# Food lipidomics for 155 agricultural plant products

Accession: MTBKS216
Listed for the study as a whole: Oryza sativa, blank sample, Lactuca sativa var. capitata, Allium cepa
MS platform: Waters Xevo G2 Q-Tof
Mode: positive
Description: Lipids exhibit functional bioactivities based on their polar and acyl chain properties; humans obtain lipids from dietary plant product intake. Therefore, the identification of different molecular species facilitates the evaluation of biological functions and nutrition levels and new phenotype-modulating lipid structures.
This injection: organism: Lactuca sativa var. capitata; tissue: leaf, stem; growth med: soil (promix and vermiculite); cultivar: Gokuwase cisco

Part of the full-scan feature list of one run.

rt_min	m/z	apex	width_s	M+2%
7.46	170.1286	8.7e2	12	-
7.46	896.5697	5.8e2	10	-
7.46	188.9613	5.7e2	11	-
7.46	575.4954	5.5e2	12	-
7.46	561.5498	3.6e2	7	-
7.47	629.5823	9.1e2	5	-
7.47	190.9589	7.3e2	12	-
7.47	899.7168	5.8e2	10	-
7.47	750.6919	5.2e2	5	-
7.47	783.5894	5.1e2	7	-
7.47	595.4606	3.6e2	7	-
7.47	189.1663	3.5e2	13	-
7.47	1049.8624	3.0e2	16	-
7.48	534.4209	1.4e3	12	-
7.48	665.6382	1.0e3	8	-
7.48	409.3832	8.7e2	10	-
7.48	756.5536	8.1e2	13	-
7.48	682.6644	6.8e2	12	-
7.48	645.3498	6.5e2	10	-
7.48	930.8298	5.9e2	5	-
7.48	922.7853	5.3e2	7	-
7.48	183.1508	4.3e2	8	-
7.48	583.4345	4.2e2	6	-
7.48	903.5435	3.5e2	12	-
7.48	974.8179	2.8e2	10	-
7.50	994.8794	1.0e3	4	-
7.50	882.7439	5.3e2	6	-
7.50	1466.0177	5.0e2	10	-
7.50	580.4274	3.6e2	6	-
7.50	129.1037	3.2e2	23	-
7.51	712.4922	7.5e2	6	-
7.51	902.0408	6.9e2	11	-
7.51	897.5347	4.3e2	12	-
7.51	392.2898	3.8e2	5	-
7.51	1468.9973	3.7e2	13	-
7.51	630.5744	3.6e2	6	-
7.53	758.5743	1.4e3	6	-
7.53	714.5036	1.2e3	12	-
7.53	413.3202	6.9e2	18	-
7.53	746.6000	5.1e2	6	-
7.53	169.1358	4.3e2	17	-
7.53	543.4832	4.2e2	6	-
7.54	579.4210	8.1e2	9	-
7.54	269.2332	5.5e2	9	-
7.54	930.8096	5.2e2	5	-
7.54	338.3369	3.6e2	6	-
7.54	778.5421	3.3e2	6	-
7.55	1108.8978	1.2e3	5	-
7.55	606.6212	8.0e2	6	-
7.55	716.5187	5.7e2	15	-
7.55	710.4731	5.1e2	10	-
7.55	621.6224	4.6e2	5	-
7.55	683.6689	3.9e2	6	-
7.55	779.5295	3.8e2	16	-
7.55	204.1825	3.3e2	6	-
7.55	757.5562	3.2e2	8	-
7.56	391.3406	1.3e3	3	-
7.56	995.8653	1.2e3	10	-
7.56	780.5560	1.0e3	15	-
7.56	891.0671	9.3e2	4	-
7.56	643.4410	7.4e2	9	-
7.56	714.4891	7.3e2	14	-
7.56	457.3797	5.0e2	4	-
7.56	167.0357	3.9e2	13	-
7.56	898.5485	3.3e2	9	-
7.58	929.8096	1.5e3	9	-
7.58	871.7621	1.1e3	6	-
7.58	149.0232	7.2e2	16	-
7.58	338.3423	5.8e2	25	-
7.58	137.1312	4.0e2	14	-
7.58	685.4724	3.8e2	6	-
7.58	917.5422	3.4e2	15	-
7.59	203.1789	1.5e3	15	-
7.59	1182.7871	1.4e3	8	-
7.59	595.4828	1.4e3	11	-
7.59	764.6363	1.4e3	11	-
7.59	758.5655	1.3e3	9	-
7.59	551.4239	1.0e3	14	-
7.59	580.5956	9.3e2	5	-
7.59	552.4190	8.7e2	6	-
7.59	597.4306	8.2e2	8	-
7.59	712.4809	8.0e2	8	-
7.59	1183.7761	4.3e2	10	-
7.59	392.2821	4.3e2	5	-
7.59	766.8932	3.6e2	9	-
7.59	1468.0152	3.4e2	6	-
7.61	551.4310	1.5e3	9	-
7.61	190.9552	1.3e3	9	-
7.61	147.9323	1.2e3	15	-
7.61	1179.8006	1.2e3	5	-
7.61	1465.9934	8.9e2	5	-
7.61	656.6380	7.7e2	9	-
7.61	872.6454	5.7e2	11	-
7.61	489.3770	4.1e2	6	-
7.61	873.5622	3.9e2	7	-
7.63	188.9576	1.4e3	9	-
7.63	149.9308	1.4e3	14	-
7.63	782.5683	8.8e2	25	-
7.63	591.5716	6.5e2	13	-
7.63	1060.9051	4.9e2	5	-
7.63	625.4319	4.5e2	7	-
7.63	785.5781	3.9e2	9	-
7.66	889.5427	1.5e3	8	-
7.66	690.5053	9.4e2	33	-
7.66	629.5893	6.9e2	6	-
7.66	743.4911	3.4e2	8	-
7.68	444.3785	9.2e2	11	-
7.68	207.1559	5.0e2	7	-
7.68	873.6062	5.0e2	6	-
7.68	1012.8470	4.2e2	6	-
7.68	782.5815	4.0e2	16	-
7.68	599.5068	3.6e2	5	-
7.71	1010.8427	1.6e3	12	-
7.71	922.7740	1.4e3	13	-
7.71	1024.8502	9.4e2	4	-
7.71	537.5579	3.9e2	8	-
7.71	808.5471	3.3e2	11	-
7.73	170.1311	8.8e2	23	-
7.73	1011.8611	7.0e2	13	-
7.73	688.4969	5.9e2	10	-
7.73	780.7152	3.8e2	9	-
7.73	784.5894	3.6e2	17	-
7.73	429.3776	3.2e2	11	-
7.75	554.5791	5.9e2	6	-
7.75	592.5774	3.0e2	21	-
7.75	1009.8311	3.0e2	12	-
7.78	758.5555	9.7e2	13	-
7.78	1052.8728	8.5e2	9	-
7.78	846.7657	6.0e2	7	-
7.78	995.3330	5.1e2	4	-
7.78	836.5974	5.0e2	9	-
7.78	895.5531	4.4e2	18	-
7.78	715.4991	3.2e2	14	-
7.78	886.7958	3.2e2	18	-
7.80	882.7397	1.0e3	11	-
7.80	923.0595	9.7e2	6	-
7.80	766.9051	5.2e2	16	-
7.80	756.5695	4.6e2	13	-
7.80	907.5109	3.3e2	12	-
7.83	795.6765	1.6e3	8	-
7.83	930.8096	1.5e3	12	-
7.83	706.6536	1.5e3	7	-
7.83	890.5484	1.3e3	9	20
7.83	259.2412	1.1e3	6	-
7.83	788.5807	1.0e3	8	-
7.83	766.9416	9.0e2	5	-
7.83	784.5316	7.6e2	10	-
7.83	907.5388	5.6e2	30	-
7.83	773.6218	5.0e2	8	-
7.83	1023.8906	4.0e2	11	-
7.83	747.6205	3.2e2	9	-
7.83	782.5457	3.1e2	13	-
7.85	943.8133	1.4e3	7	-
7.85	177.1642	9.7e2	9	-
7.85	708.6573	4.9e2	10	-
7.85	209.0837	3.1e2	23	-
7.89	409.3782	1.1e3	13	-
7.89	899.0443	7.3e2	12	-
7.89	657.6152	6.3e2	12	-
7.89	780.5662	5.1e2	12	-
7.89	759.5628	4.8e2	7	-
7.89	784.5808	3.2e2	14	-
7.89	392.2926	3.0e2	9	-
7.91	873.7829	1.4e3	10	-
7.91	1037.8675	1.3e3	14	-
7.91	956.8273	1.1e3	14	-
7.91	1022.8926	4.6e2	12	-
7.94	745.6046	7.9e2	7	-
7.94	884.7706	6.6e2	6	-
7.94	927.8038	3.3e2	10	-
7.96	794.7233	9.1e2	10	-
7.96	207.1609	4.1e2	7	-
7.96	783.5873	3.3e2	8	-
7.98	966.8014	1.3e3	6	-
7.98	1036.8660	1.3e3	17	-
7.98	917.6959	9.4e2	8	-
7.98	910.7905	6.0e2	6	-
8.00	1036.8830	1.3e3	13	-
8.00	899.5486	1.1e3	12	-
8.00	830.7117	7.4e2	7	-
8.00	781.5365	4.2e2	7	-
8.00	139.1243	3.8e2	7	-
8.00	563.5395	3.6e2	4	-
8.02	690.4915	9.0e2	3	-
8.02	780.5496	8.5e2	4	-
8.02	890.5570	5.2e2	5	-
8.02	894.5435	4.1e2	4	-
8.03	617.6199	6.7e2	4	-
8.03	895.5285	4.0e2	6	-
8.03	861.7505	3.5e2	4	-
8.04	966.8315	8.2e2	6	-
8.04	898.5527	5.4e2	9	-
8.04	782.7040	5.2e2	5	-
8.04	783.7204	5.2e2	4	-
8.04	691.5136	4.6e2	3	-
8.04	1008.8418	3.4e2	4	-
8.05	699.6376	9.7e2	3	-
8.05	392.2885	5.0e2	10	-
8.05	713.4841	4.1e2	7	-
8.05	715.5072	3.9e2	7	-
